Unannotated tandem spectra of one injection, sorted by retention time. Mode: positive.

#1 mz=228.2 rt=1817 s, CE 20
mz,height
67.1,334
69.1,273
81.1,568
83.1,471
95.1,999
109.1,337

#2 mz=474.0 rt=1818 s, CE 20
mz,height
474.0,999

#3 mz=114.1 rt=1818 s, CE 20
mz,height
114.1,999

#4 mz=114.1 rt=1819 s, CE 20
mz,height
70.1,795
114.1,999

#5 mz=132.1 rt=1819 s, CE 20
mz,height
73.1,659
86.1,999

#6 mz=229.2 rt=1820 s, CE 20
mz,height
67.1,515
81.1,472
83.1,397
95.1,999
97.1,273
109.1,548
175.2,308

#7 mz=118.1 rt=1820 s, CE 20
mz,height
72.1,999

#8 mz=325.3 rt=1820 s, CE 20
mz,height
311.3,999

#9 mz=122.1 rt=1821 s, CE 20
mz,height
122.1,999

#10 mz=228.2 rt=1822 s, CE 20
mz,height
81.1,509
83.1,336
95.1,999
97.1,331
109.1,334

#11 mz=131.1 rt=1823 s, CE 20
mz,height
86.1,999

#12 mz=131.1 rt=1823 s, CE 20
mz,height
86.1,999
89.1,266

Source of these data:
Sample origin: Homo sapiens
Acquired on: Bruker Impact II QqTOF
Clinical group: compensated NAFLD-related cirrhosis
Material: serum
Method: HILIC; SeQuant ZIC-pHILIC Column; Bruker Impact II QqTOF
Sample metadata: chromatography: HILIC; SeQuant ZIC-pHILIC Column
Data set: Cirrhosis-related metabolomics study
